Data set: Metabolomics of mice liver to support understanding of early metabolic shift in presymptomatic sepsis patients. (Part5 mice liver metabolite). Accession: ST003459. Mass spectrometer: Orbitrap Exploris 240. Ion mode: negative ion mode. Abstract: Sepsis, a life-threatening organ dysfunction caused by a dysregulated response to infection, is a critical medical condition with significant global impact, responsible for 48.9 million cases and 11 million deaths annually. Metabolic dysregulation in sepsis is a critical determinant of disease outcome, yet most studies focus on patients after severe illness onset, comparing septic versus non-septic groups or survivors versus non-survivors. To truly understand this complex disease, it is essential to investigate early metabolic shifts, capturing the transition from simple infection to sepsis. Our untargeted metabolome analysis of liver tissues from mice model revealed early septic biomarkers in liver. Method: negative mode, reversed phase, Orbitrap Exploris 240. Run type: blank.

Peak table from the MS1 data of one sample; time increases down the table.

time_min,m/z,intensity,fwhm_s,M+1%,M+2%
10.11,187.873,2.4e4,4,-,-
10.12,178.904,4.0e4,22,-,-
10.12,544.819,4.0e4,40,-,-
10.12,220.945,3.0e4,9,-,-
10.12,325.907,3.0e4,5,-,-
10.12,166.994,2.7e4,17,-,-
10.13,462.877,5.9e4,5,-,-
10.13,518.831,3.6e4,12,-,-
10.13,466.796,3.4e4,4,-,-
10.13,236.920,2.8e4,14,-,-
10.13,418.846,2.7e4,7,-,-
10.14,320.834,3.5e4,5,-,-
10.14,343.893,3.4e4,22,-,-
10.14,147.939,3.4e4,18,-,-
10.14,365.884,3.0e4,4,-,-
10.14,119.033,2.9e4,3,-,-
10.14,678.797,2.8e4,12,-,-
10.14,227.887,2.7e4,9,-,-
10.14,166.920,2.4e4,3,-,-
10.14,608.736,2.4e4,3,-,-
10.15,393.894,4.8e4,163,-,-
10.15,594.838,3.7e4,8,-,-
10.15,344.864,3.5e4,13,-,-
10.16,463.890,4.1e4,57,-,-
10.17,174.961,2.6e4,6,-,-
10.18,669.749,3.5e4,18,-,-
10.18,468.816,3.3e4,18,-,-
10.18,526.810,2.3e4,5,-,-
10.19,262.859,3.4e4,14,-,-
10.19,451.808,3.2e4,8,-,-
10.19,553.877,2.5e4,5,-,-
10.19,324.846,2.5e4,7,-,-
10.21,233.890,4.1e4,32,-,-
10.21,454.135,2.8e4,5,-,-
10.22,102.934,8.8e4,9,-,-
10.22,426.829,3.8e4,26,-,-
10.22,238.858,3.8e4,18,-,-
10.22,519.778,3.6e4,16,-,-
10.22,321.872,3.5e4,9,-,-
10.23,130.984,4.0e4,17,-,-
10.23,398.887,3.5e4,14,-,-
10.23,199.894,3.5e4,11,-,-
10.23,793.691,3.1e4,9,-,-
10.24,248.922,3.9e4,3,-,-
10.24,147.942,3.7e4,42,-,-
10.24,306.908,3.3e4,15,-,-
10.24,318.872,3.2e4,5,-,-
10.24,293.179,3.2e4,13,-,-
10.24,156.895,2.9e4,9,-,-
10.24,630.764,2.6e4,7,-,-
10.24,159.008,2.6e4,6,-,-
10.24,336.846,2.4e4,7,-,-
10.25,184.890,4.1e4,34,-,-
10.25,202.929,3.7e4,38,-,-
10.25,522.777,3.6e4,18,-,-
10.25,344.864,3.0e4,4,-,-
10.26,284.878,3.4e4,13,-,-
10.26,187.873,3.3e4,5,-,-
10.26,186.853,3.3e4,7,-,-
10.26,617.768,3.0e4,9,-,-
10.26,494.816,2.8e4,8,-,-
10.26,388.890,2.3e4,10,-,-
10.26,417.849,2.3e4,9,-,-
10.27,672.780,4.8e4,45,-,-
10.27,489.825,4.4e4,29,-,-
10.27,308.864,3.6e4,5,-,-
10.27,414.851,3.4e4,16,-,-
10.27,204.897,3.3e4,4,-,-
10.27,579.811,3.1e4,5,-,-
10.28,598.854,4.5e4,11,-,-
10.28,464.803,4.1e4,27,-,-
10.28,327.906,3.3e4,25,-,-
10.28,162.933,3.2e4,18,-,-
10.28,355.849,3.1e4,14,-,-
10.28,324.908,3.0e4,6,-,-
10.29,188.888,4.3e4,40,-,-
10.29,233.890,4.2e4,8,-,-
10.29,299.259,3.8e4,3,-,-
10.29,203.074,3.2e4,9,-,-
10.29,679.705,3.1e4,10,-,-
10.29,191.946,3.1e4,12,-,-
10.29,306.859,2.4e4,4,-,-
10.29,195.904,2.4e4,6,-,-
10.30,141.936,3.5e4,14,-,-
10.30,539.826,3.4e4,12,-,-
10.30,444.182,3.0e4,3,-,-
10.30,261.881,3.0e4,5,-,-
10.30,84.991,2.7e4,5,-,-
10.30,350.858,2.6e4,5,-,-
10.30,402.852,2.5e4,7,-,-
10.32,276.896,3.2e4,7,-,-
10.32,204.974,3.1e4,9,-,-
10.32,292.883,2.9e4,4,-,-
10.33,212.921,5.2e4,27,-,-
10.33,261.901,3.0e4,4,-,-
10.33,305.910,2.9e4,5,-,-
10.34,102.934,8.2e4,7,-,-
10.34,182.902,3.8e4,85,-,-
10.34,319.890,3.5e4,15,-,-
10.34,128.871,3.2e4,23,-,-
10.34,507.876,2.8e4,9,-,-
10.35,398.887,3.0e4,10,-,-
10.36,488.808,2.8e4,7,-,-
10.37,318.798,4.1e4,71,-,-
10.37,214.880,3.7e4,18,-,-
10.37,541.824,3.4e4,16,-,-
10.37,260.902,2.5e4,7,-,-
10.38,102.934,8.9e4,4,-,-
10.38,290.890,3.3e4,7,-,-
10.38,181.907,3.0e4,16,-,-
10.38,744.784,2.8e4,14,-,-
10.39,224.909,3.9e4,31,-,-
10.39,308.864,3.8e4,5,-,-
10.39,320.833,2.8e4,7,-,-
10.39,678.796,2.5e4,5,-,-
10.39,260.981,2.3e4,7,-,-
10.40,342.824,3.0e4,7,-,-
10.40,592.762,2.9e4,6,-,-
10.41,165.844,6.1e4,82,-,-
10.41,464.164,5.2e4,33,-,-
10.41,500.784,2.5e4,7,-,-
10.41,165.894,2.3e4,5,-,-
10.41,450.842,2.3e4,6,-,-
10.42,98.939,9.8e4,6,-,-
10.42,251.915,4.3e4,19,-,-
10.42,248.922,3.7e4,9,-,-
10.42,274.960,3.6e4,28,-,-
10.42,550.799,3.5e4,18,-,-
10.42,102.941,3.4e4,5,-,-
10.42,591.762,3.3e4,5,-,-
10.42,197.924,3.0e4,6,-,-
10.42,147.935,2.7e4,6,-,-
10.44,241.914,8.1e4,3,-,-
10.44,199.851,4.6e4,5,-,-
10.44,384.874,4.2e4,3,-,-
10.44,365.884,4.0e4,21,-,-
10.44,171.947,3.4e4,22,-,-
10.44,235.827,3.3e4,5,-,-
10.44,292.883,3.3e4,7,-,-
10.44,201.867,3.1e4,6,-,-
10.44,397.138,2.9e4,5,-,-
10.44,657.717,2.9e4,9,-,-
10.44,227.887,2.8e4,9,-,-
10.45,496.790,5.3e4,11,-,-
10.45,390.873,5.0e4,38,-,-
10.45,544.819,4.6e4,43,-,-
10.45,271.874,3.9e4,24,-,-
10.45,557.871,3.8e4,23,-,-
10.45,237.959,3.8e4,14,-,-
10.45,218.868,3.7e4,11,-,-
10.45,178.904,3.6e4,14,-,-
10.45,372.901,3.5e4,23,-,-
10.45,176.949,3.3e4,18,-,-
10.45,538.826,2.6e4,15,-,-
10.46,156.895,4.1e4,13,-,-
10.46,367.877,3.4e4,20,-,-
10.46,119.033,2.3e4,5,-,-
10.47,355.849,3.3e4,3,-,-
10.47,324.908,2.9e4,15,-,-
10.47,309.174,2.6e4,9,-,-
10.48,288.936,4.2e4,36,-,-
10.48,206.855,4.2e4,87,-,-
10.48,673.742,3.8e4,25,-,-
10.48,327.906,3.4e4,15,-,-
10.48,187.098,3.3e4,5,-,-
10.48,679.705,3.2e4,8,-,-
10.48,167.924,2.8e4,30,-,-
10.49,489.827,3.2e4,5,-,-
10.49,538.801,2.9e4,7,-,-
10.49,466.796,2.4e4,7,-,-
10.50,251.938,4.1e4,63,-,-
10.50,218.952,3.7e4,7,-,-
10.50,228.897,3.7e4,40,-,-
10.50,517.779,3.2e4,9,-,-
10.50,293.179,3.1e4,5,-,-
10.50,321.872,3.1e4,12,-,-
10.51,462.878,7.6e4,19,-,-
10.51,209.919,4.3e4,23,-,-
10.51,624.707,3.8e4,15,-,-
10.51,141.936,3.6e4,5,-,-
10.51,418.846,3.5e4,16,-,-
10.51,525.772,3.4e4,11,-,-
10.51,488.778,3.3e4,10,-,-
10.51,290.890,3.2e4,11,-,-
10.51,159.887,3.1e4,24,-,-
10.51,204.897,3.0e4,13,-,-
10.51,299.824,3.0e4,5,-,-
10.51,102.957,2.8e4,8,-,-
10.52,518.832,3.7e4,20,-,-
10.52,608.735,3.4e4,8,-,-
10.52,325.907,3.2e4,50,-,-
10.52,488.808,2.9e4,8,-,-
10.52,324.846,2.8e4,7,-,-
10.52,343.893,2.8e4,5,-,-
10.52,344.864,2.6e4,14,-,-
10.53,294.880,3.9e4,84,-,-
10.53,474.781,3.9e4,30,-,-
10.53,193.997,3.6e4,3,-,-
10.53,248.922,3.2e4,7,-,-
10.53,403.849,2.8e4,6,-,-
10.53,166.920,2.6e4,3,-,-
10.55,617.768,3.8e4,6,-,-
10.55,669.750,3.8e4,15,-,-
10.55,117.000,3.4e4,16,-,-
10.55,146.943,3.3e4,16,-,-
10.55,202.929,3.2e4,5,-,-
10.55,236.920,3.0e4,29,-,-
10.55,348.839,3.0e4,9,-,-
10.55,495.792,2.9e4,9,-,-
10.55,594.838,2.8e4,9,-,-
10.56,790.695,3.2e4,11,-,-
10.56,186.114,3.0e4,7,-,-
10.56,161.045,2.7e4,7,-,-
10.57,468.816,3.7e4,22,-,-
10.57,174.865,2.7e4,5,-,-
10.57,306.908,2.5e4,5,-,-
10.58,219.951,9.2e4,3,-,-
10.58,257.906,3.4e4,7,-,-
10.59,308.864,3.8e4,22,-,-
10.59,384.874,3.4e4,9,-,-
10.60,219.950,9.2e4,5,-,-
10.60,398.886,3.4e4,11,-,-
10.60,256.920,3.3e4,7,-,-
10.60,284.878,3.1e4,8,-,-
10.60,165.894,3.0e4,6,-,-
10.61,214.926,2.8e4,7,-,-
10.62,199.887,4.4e4,64,-,-
10.62,233.890,3.5e4,22,-,-
10.62,181.908,3.3e4,13,-,-
10.62,333.865,3.2e4,12,-,-
10.62,766.695,3.0e4,5,-,-
10.63,105.017,2.9e4,6,-,-
10.63,215.862,2.8e4,4,-,-
10.64,519.778,4.5e4,85,-,-
10.64,147.935,4.2e4,23,-,-
10.64,778.711,2.8e4,6,-,-
10.64,204.974,2.7e4,8,-,-
10.64,275.879,2.6e4,5,-,-
10.66,362.941,5.0e4,132,-,-
10.66,187.098,4.2e4,6,-,-
10.66,407.879,4.2e4,108,-,-
10.66,365.884,3.7e4,11,-,-
10.66,162.934,3.4e4,7,-,-
10.66,557.871,3.3e4,6,-,-
10.66,594.838,3.0e4,7,-,-
10.66,208.977,2.6e4,7,-,-
10.66,141.936,2.5e4,6,-,-
10.66,75.009,2.4e4,17,-,-
10.67,238.858,3.7e4,26,-,-
10.67,156.895,3.2e4,7,-,-
10.67,154.974,2.9e4,9,-,-
10.67,756.741,2.8e4,5,-,-
10.67,204.897,2.7e4,5,-,-
10.67,494.815,2.4e4,6,-,-
10.68,372.901,3.4e4,22,-,-
10.68,530.792,3.2e4,9,-,-
10.68,179.903,2.7e4,9,-,-
10.69,617.768,3.4e4,8,-,-
10.69,403.849,2.6e4,5,-,-
10.69,337.876,2.5e4,14,-,-
10.70,191.932,5.7e4,6,-,-
10.70,462.877,5.7e4,10,-,-
10.70,348.839,3.3e4,3,-,-
10.70,343.893,3.0e4,6,-,-
10.71,507.876,3.0e4,22,-,-
10.72,166.994,3.9e4,34,-,-
10.72,184.890,3.7e4,13,-,-
10.73,344.864,3.1e4,3,-,-
10.73,417.849,3.0e4,7,-,-
10.73,319.890,2.8e4,9,-,-
10.73,483.792,2.8e4,9,-,-
10.73,203.074,2.7e4,11,-,-
10.73,257.906,2.5e4,5,-,-
10.74,256.868,4.6e4,63,-,-
10.74,209.919,4.6e4,11,-,-
10.74,250.884,3.6e4,40,-,-
10.74,527.808,3.3e4,11,-,-
10.74,187.873,3.3e4,22,-,-
10.74,538.801,2.8e4,12,-,-
10.75,218.952,2.9e4,7,-,-
10.75,328.891,2.8e4,9,-,-
10.75,230.905,2.7e4,6,-,-
10.77,451.808,3.6e4,30,-,-
10.77,201.867,3.3e4,8,-,-
10.77,324.908,2.7e4,8,-,-
10.78,244.884,3.9e4,3,-,-
10.78,181.908,3.1e4,10,-,-
10.78,199.851,2.5e4,5,-,-
10.79,228.897,3.4e4,3,-,-
10.79,336.846,3.1e4,16,-,-
10.79,495.791,2.9e4,7,-,-
10.80,321.211,9.7e4,3,-,-
10.80,276.896,2.8e4,8,-,-
10.81,747.692,5.3e4,191,-,-
10.81,274.960,3.7e4,18,-,-
10.81,156.895,3.4e4,20,-,-
10.81,343.893,3.4e4,4,-,-
10.81,248.922,3.3e4,11,-,-
10.81,195.855,3.1e4,10,-,-
10.81,418.845,3.0e4,9,-,-
10.81,553.876,3.0e4,11,-,-
10.82,557.337,6.5e4,5,-,-
10.82,426.829,3.5e4,20,-,-
10.82,483.791,3.4e4,15,-,-
10.82,403.849,2.7e4,5,-,-
10.82,220.945,2.7e4,13,-,-
10.83,270.971,4.5e4,85,-,-
10.83,216.870,4.3e4,97,-,-
10.83,492.794,3.6e4,7,-,-
10.83,748.723,3.0e4,11,-,-
10.83,159.887,2.8e4,18,-,-
10.83,148.939,2.7e4,9,-,-
10.83,602.765,2.4e4,5,-,-
10.84,402.851,2.6e4,6,-,-
10.85,102.934,9.0e4,25,-,-
10.85,157.863,4.0e4,97,-,-
10.85,394.818,3.4e4,18,-,-
10.85,488.779,2.6e4,10,-,-
10.85,218.867,2.5e4,6,-,-
10.86,462.877,6.6e4,16,-,-
10.86,224.909,5.0e4,49,-,-
10.86,611.717,4.1e4,20,-,-
10.86,275.880,3.3e4,6,-,-
10.86,141.868,2.6e4,4,-,-
10.86,199.894,2.6e4,5,-,-
10.88,556.817,5.2e4,30,-,-
10.88,327.831,5.0e4,131,-,-
10.89,464.803,4.5e4,95,-,-
10.89,541.824,4.2e4,12,-,-
10.89,172.894,4.1e4,49,-,-
10.89,262.858,3.2e4,21,-,-
10.89,579.813,3.2e4,4,-,-
10.89,114.949,3.1e4,17,-,-
10.89,204.897,2.9e4,18,-,-
10.89,178.961,2.6e4,5,-,-
10.90,330.899,3.0e4,41,-,-
10.90,324.908,3.0e4,13,-,-
10.90,398.887,2.9e4,15,-,-
10.90,146.942,2.8e4,12,-,-
10.91,349.903,4.4e4,60,-,-
10.91,340.203,4.3e4,31,-,-
10.91,538.801,2.6e4,3,-,-
10.92,624.755,4.8e4,110,-,-
10.92,667.704,2.9e4,14,-,-
10.92,257.906,2.6e4,6,-,-
10.92,454.135,2.4e4,5,-,-
10.92,237.959,2.4e4,5,-,-
10.93,201.867,5.1e4,6,-,-
10.93,198.932,4.5e4,158,-,-
10.93,601.363,3.9e4,3,-,-
10.93,203.074,3.6e4,20,-,-
10.94,306.908,3.5e4,25,-,-
10.94,167.923,2.3e4,4,-,-
10.95,468.816,3.8e4,11,-,-
10.95,477.779,2.5e4,5,-,-
10.95,388.890,2.4e4,8,-,-
10.96,130.984,3.6e4,21,-,-
10.96,493.819,3.1e4,8,-,-
10.96,344.864,3.1e4,11,-,-
10.96,582.881,2.8e4,24,-,-
10.96,766.697,2.7e4,11,-,-
10.96,230.905,2.7e4,5,-,-
10.97,426.104,3.1e4,15,-,-
10.97,617.767,2.9e4,9,-,-
10.97,588.819,2.7e4,16,-,-
10.97,392.868,2.5e4,5,-,-
10.99,173.876,3.6e4,21,-,-
10.99,292.883,3.0e4,14,-,-
10.99,75.009,3.0e4,7,-,-
10.99,218.868,2.6e4,3,-,-
11.00,266.896,4.4e4,61,-,-
11.00,184.890,3.7e4,16,-,-
11.00,159.008,3.5e4,9,-,-
11.00,319.890,2.8e4,14,-,-
11.00,158.893,2.3e4,3,-,-
11.00,367.877,2.3e4,4,-,-
11.01,458.862,5.0e4,146,-,-
11.01,147.939,4.3e4,51,-,-
11.01,522.776,3.9e4,8,-,-
11.01,130.940,3.3e4,13,-,-
11.01,525.772,3.0e4,5,-,-
11.02,418.846,2.7e4,5,-,-
11.02,347.841,2.7e4,5,-,-
11.03,102.933,8.9e4,7,-,-
11.03,320.834,3.5e4,14,-,-
11.03,170.833,3.5e4,16,-,-
11.03,616.769,3.3e4,10,-,-
11.03,539.826,3.3e4,5,-,-
11.03,778.711,3.1e4,6,-,-
11.03,191.946,3.1e4,8,-,-
11.03,306.924,3.1e4,9,-,-
11.03,526.810,3.0e4,7,-,-
11.04,271.228,4.4e4,6,-,-
11.04,244.884,3.6e4,13,-,-
11.04,641.777,3.2e4,10,-,-
11.04,220.945,3.2e4,8,-,-
11.04,204.974,2.6e4,9,-,-
11.05,672.781,3.7e4,8,-,-
11.05,141.936,3.5e4,14,-,-
11.05,147.935,3.2e4,15,-,-
